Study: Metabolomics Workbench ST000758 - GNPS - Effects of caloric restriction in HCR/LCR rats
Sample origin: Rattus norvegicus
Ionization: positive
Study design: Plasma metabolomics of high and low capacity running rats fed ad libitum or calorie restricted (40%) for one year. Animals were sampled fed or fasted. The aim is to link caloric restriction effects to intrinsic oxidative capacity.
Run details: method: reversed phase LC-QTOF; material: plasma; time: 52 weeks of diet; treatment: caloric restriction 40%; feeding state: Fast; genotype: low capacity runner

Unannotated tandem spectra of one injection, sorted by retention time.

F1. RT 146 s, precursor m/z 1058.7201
mz  Int.
487.275  0.01
506.361  0.01
524.365  0.07
525.374  0.01
538.384  0.01
546.354  0.04
797.030  0.01
1047.730  0.30
1048.729  0.02
1055.302  0.01
1058.715  1.00

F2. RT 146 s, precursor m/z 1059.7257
mz  Int.
104.108  0.01
184.072  0.01
487.277  0.01
524.368  0.06
525.372  0.03
538.380  0.01
546.351  0.03
547.356  0.02
798.028  0.01
1047.730  0.11
1048.733  0.15
1049.731  0.08
1059.719  1.00

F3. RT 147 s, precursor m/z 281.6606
mz  Int.
56.966  0.08
57.072  0.11
81.069  0.06
86.099  0.37
95.086  0.09
104.105  0.11
104.113  0.07
112.992  0.33
118.913  0.04
118.924  0.16
123.117  0.05
125.000  0.10
133.105  0.07
135.920  0.10
136.930  0.29
154.945  0.03
157.991  0.08
162.947  0.69
166.068  0.05
180.960  0.08
184.073  1.00
192.958  0.26
210.968  0.06
224.106  0.12
226.018  0.15
236.985  0.27
240.097  0.62

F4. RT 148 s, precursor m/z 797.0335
mz  Int.
104.108  0.06
184.073  0.06
487.279  0.15
506.357  0.09
524.369  0.74
525.372  0.02
535.353  0.02
546.351  0.85
797.034  1.00

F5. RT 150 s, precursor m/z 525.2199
mz  Int.
86.097  0.05
104.108  0.30
105.111  0.09
124.999  0.07
166.061  0.02
184.073  1.00
185.076  0.38
258.109  0.04
341.305  0.03
342.307  0.10
448.288  0.04
506.361  0.03
507.362  0.74
523.687  0.09

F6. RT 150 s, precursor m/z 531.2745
mz  Int.
86.097  0.02
104.107  0.10
119.085  0.15
133.067  0.03
161.019  0.05
184.071  0.04
263.127  0.03
341.304  0.02
342.308  0.07
348.309  0.04
397.202  0.04
427.281  0.03
428.276  0.09
471.307  0.16
472.309  1.00
507.364  0.04
525.369  0.02
531.273  0.36

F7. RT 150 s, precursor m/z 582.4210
mz  Int.
184.073  0.11
506.358  0.06
524.370  1.00
582.422  0.10

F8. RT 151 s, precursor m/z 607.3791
mz  Int.
104.108  0.30
105.109  0.12
184.073  0.18
185.074  0.02
222.006  0.07
240.014  0.05
325.201  0.18
343.200  0.08
368.339  0.15
435.786  0.07
442.260  0.02
462.253  0.12
488.255  0.12
488.284  0.11
491.319  0.25
491.329  0.05
507.363  0.04
524.394  0.08
530.288  0.10
546.356  0.15
547.350  1.00
548.302  0.08
554.841  0.10
555.323  0.10
565.350  0.13

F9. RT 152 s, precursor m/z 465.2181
mz  Int.
119.084  0.06
145.105  0.03
167.056  0.03
195.115  0.04
197.075  0.03
220.122  0.33
223.146  0.20
225.069  0.05
235.148  1.00
237.163  0.24
281.110  0.14
299.122  0.03
331.146  0.77
361.204  0.06
405.207  0.06
465.215  0.09

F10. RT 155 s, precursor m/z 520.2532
mz  Int.
147.022  0.07
165.031  0.03
184.075  0.08
241.064  0.03
321.029  0.33
335.183  0.02
375.882  0.04
377.093  1.00
433.150  0.43
447.173  0.10
477.217  0.02
503.232  0.96
520.259  0.30

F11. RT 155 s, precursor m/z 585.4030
mz  Int.
204.150  0.02
219.175  0.77
220.180  1.00
221.183  0.38
371.233  0.03
383.334  0.04
512.304  0.05
525.289  0.02
568.381  0.06

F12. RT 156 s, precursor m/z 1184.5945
mz  Int.
119.086  0.03
397.201  0.04
411.180  0.03
531.273  1.00
548.299  0.13
637.302  0.04
1184.592  0.40

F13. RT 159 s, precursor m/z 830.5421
mz  Int.
184.074  0.09
532.284  0.01
560.363  0.01
581.244  0.02
582.245  0.01
628.742  0.01
637.301  0.07
638.305  0.03
656.279  0.01
656.780  0.01
665.784  0.01
686.800  0.01
712.445  0.01
735.265  0.01
736.260  0.01
791.410  0.01
791.900  0.07
792.409  0.01
794.531  0.03
799.919  0.01
800.419  0.10
800.911  0.01
812.538  0.19
830.547  1.00

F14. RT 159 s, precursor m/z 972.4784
mz  Int.
525.178  0.02
581.240  0.17
637.302  1.00
638.308  0.05
654.329  0.31
972.477  0.19

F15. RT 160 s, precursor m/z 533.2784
mz  Int.
69.040  0.01
83.046  0.02
117.069  0.01
119.087  0.23
120.091  0.16
121.090  0.01
121.101  0.01
133.065  0.05
133.078  0.01
134.063  0.01
135.078  0.01
151.074  0.02
236.156  0.05
244.107  0.03
264.131  0.02
280.121  0.02
308.136  0.01
309.119  0.02
327.213  0.01
383.338  0.01
384.335  0.08
384.349  0.02
397.193  0.02
398.202  0.05
399.209  0.04
413.180  0.02
413.193  0.01
414.272  0.01
453.384  0.02
474.306  0.01
533.276  1.00

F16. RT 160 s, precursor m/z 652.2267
mz  Int.
184.071  0.18
185.075  0.03
579.234  0.04
635.288  1.00
637.316  0.06
644.305  0.04

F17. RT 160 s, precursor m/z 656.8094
mz  Int.
526.180  0.05
527.184  0.10
581.240  0.04
582.244  0.12
583.246  0.42
637.300  0.09
638.307  0.03
639.309  1.00
640.310  0.06
656.804  0.02

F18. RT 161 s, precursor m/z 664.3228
mz  Int.
125.001  0.04
184.073  1.00
524.361  0.08
524.380  0.04
554.237  0.08
637.289  0.09
642.310  0.06
646.316  0.06
659.261  0.09
659.297  0.26
662.426  0.03
664.321  0.31

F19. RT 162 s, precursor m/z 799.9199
mz  Int.
184.073  0.04
409.370  0.04
525.183  0.12
581.243  0.43
637.307  0.73
654.318  0.02
656.285  0.11
659.280  0.43
660.283  0.11
677.443  0.07
702.556  0.07
739.245  0.07
758.287  0.11
781.527  0.10
791.392  0.52
791.416  0.33
791.912  0.11
799.910  1.00

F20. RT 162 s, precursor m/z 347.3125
mz  Int.
151.098  1.00

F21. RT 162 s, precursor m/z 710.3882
mz  Int.
74.099  0.14
104.103  0.01
151.096  0.01
184.062  0.01
184.074  0.04
347.317  0.01
364.337  0.06
555.170  0.03
581.249  0.08
637.298  0.09
637.321  0.04
638.310  0.05
650.137  0.12
650.362  0.03
650.400  0.04
710.392  1.00

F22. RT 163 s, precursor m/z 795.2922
mz  Int.
581.242  0.05
637.302  0.27
638.312  0.06
654.330  0.12
655.337  0.03
735.270  1.00
753.279  0.32
795.295  0.11

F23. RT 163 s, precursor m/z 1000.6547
mz  Int.
151.096  0.39
347.316  0.42
364.342  1.00
637.302  0.12
654.335  0.03

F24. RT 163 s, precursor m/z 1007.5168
mz  Int.
88.113  0.05
353.336  0.02
354.194  0.09
354.337  0.06
369.299  0.08
370.302  0.05
371.238  0.04
371.304  0.02
581.227  0.04
581.250  0.07
637.304  1.00
638.307  0.11
654.328  0.21
724.406  0.71
725.410  0.06
736.262  0.04
946.505  0.03
947.503  0.24
965.499  0.03
990.622  0.05
990.652  0.02
1007.521  0.23

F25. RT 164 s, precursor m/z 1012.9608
mz  Int.
376.316  0.41
581.247  0.04
637.302  0.19
638.296  0.02
654.328  0.06
659.291  0.06
735.264  0.02
735.300  0.03
893.265  0.08
953.298  0.03
974.426  1.00
974.928  0.16
974.954  0.06
1012.950  0.31

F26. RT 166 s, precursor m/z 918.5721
mz  Int.
282.277  0.04
525.180  0.04
531.270  0.03
581.239  0.26
637.301  1.00
918.576  0.76

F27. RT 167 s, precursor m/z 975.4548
mz  Int.
337.294  0.04
338.270  0.06
338.294  0.03
339.156  0.03
339.258  0.05
339.277  0.04
339.295  0.04
445.116  0.04
445.278  0.03
510.403  0.02
581.235  0.30
581.273  0.06
582.248  0.13
637.305  1.00
638.306  0.44
638.340  0.06
639.298  0.08
640.310  0.05
645.301  0.02
654.329  0.17
655.328  0.06
659.292  0.56
660.280  0.26
660.315  0.02
667.025  0.05
913.344  0.13
975.460  0.85

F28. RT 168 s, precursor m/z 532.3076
mz  Int.
119.086  1.00
120.089  0.40
133.065  0.18
134.068  0.06
135.081  0.02
235.148  0.03
236.152  0.04
243.102  0.03
244.105  0.02
263.128  0.12
264.132  0.10
307.118  0.06
308.122  0.06
397.201  0.07
398.203  0.19
411.181  0.05
412.183  0.13
473.301  0.12

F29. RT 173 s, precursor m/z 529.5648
mz  Int.
59.063  0.09
104.108  0.06
383.333  1.00
409.253  0.12
469.203  0.13
470.275  0.53
494.476  0.27

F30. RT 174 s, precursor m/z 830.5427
mz  Int.
184.073  0.12
531.276  0.04
532.270  0.03
620.383  0.01
634.408  0.01
644.409  0.01
712.445  0.02
776.521  0.02
794.532  0.08
812.543  0.28
813.552  0.01
830.549  1.00

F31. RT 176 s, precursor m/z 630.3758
mz  Int.
83.087  0.01
100.113  0.15
119.085  0.10
133.065  0.03
177.094  0.01
263.128  0.04
307.121  0.02
367.334  0.02
397.199  0.07
411.182  0.03
531.274  0.50
570.293  0.02
613.451  0.01
630.378  1.00

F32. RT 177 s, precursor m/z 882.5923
mz  Int.
184.073  0.14
539.253  0.01
660.418  0.04
698.477  0.02
738.471  0.02
756.477  0.05
766.501  0.01
822.304  0.01
828.551  0.18
846.564  0.35
864.571  0.54
865.508  0.01
879.755  0.01
882.579  1.00

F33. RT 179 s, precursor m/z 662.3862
mz  Int.
88.114  1.00
184.072  0.56
367.332  0.23
433.171  0.08
601.215  0.15
602.278  0.20
630.867  0.20
645.445  0.21

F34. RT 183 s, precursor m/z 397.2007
mz  Int.
55.058  0.04
57.078  0.04
81.073  0.03
101.060  0.06
119.087  0.60
133.066  0.08
133.077  0.09
149.023  0.25
149.044  0.03
150.024  0.05
183.112  0.05
199.115  0.05
256.980  0.12
262.147  0.04
263.117  0.04
263.132  0.06
380.215  0.15
380.293  0.10
397.205  1.00

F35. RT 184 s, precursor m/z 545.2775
mz  Int.
165.030  0.04
183.041  0.13
229.002  0.25
361.099  0.02
379.103  0.12
425.264  0.03
435.166  1.00
545.275  0.34

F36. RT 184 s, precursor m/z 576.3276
mz  Int.
119.085  0.27
129.055  0.02
133.065  0.06
135.078  0.05
184.074  0.04
243.112  0.03
263.131  0.14
279.124  0.02
307.117  0.04
397.201  0.15
411.180  0.08
433.143  0.03
434.153  0.04
434.172  0.03
529.605  0.02
531.271  1.00
576.327  0.55

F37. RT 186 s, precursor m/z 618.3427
mz  Int.
88.078  0.11
88.113  1.00
119.087  0.05
307.119  0.04
341.301  0.02
367.328  0.05
397.198  0.03
435.166  0.03
435.184  0.03
445.216  0.03
531.269  0.23
559.159  0.21
559.206  0.03
618.335  0.36

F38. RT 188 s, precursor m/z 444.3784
mz  Int.
59.062  0.02
309.208  0.05
310.212  0.12
323.227  0.29
324.228  1.00
328.219  0.05
341.234  0.15
342.238  0.50
360.240  0.03
383.245  0.05
383.268  0.02
384.251  0.31
402.260  0.06
402.279  0.05
426.351  0.03
427.316  0.02
444.377  0.07

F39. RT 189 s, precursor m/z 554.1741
mz  Int.
73.049  0.02
184.076  0.19
185.074  0.07
186.073  0.05
207.030  0.06
223.064  0.22
267.001  0.20
268.977  0.04
281.053  0.13
286.111  0.03
297.084  0.04
299.058  0.04
341.018  0.03
355.067  0.69
371.102  1.00
419.181  0.11
420.187  0.16
494.348  0.03
496.335  0.03
519.150  0.02
536.382  0.03
537.143  0.12
537.384  0.03
552.494  0.05
554.181  0.21

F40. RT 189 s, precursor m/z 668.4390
mz  Int.
309.209  0.16
310.215  0.10
323.224  0.60
324.228  0.42
327.215  0.07
328.221  0.04
341.235  0.30
342.237  0.26
359.242  0.06
383.249  0.05
384.249  0.08
607.493  0.08
608.500  1.00
625.522  0.03
626.509  0.17
644.509  0.03
651.306  0.06
668.430  0.04
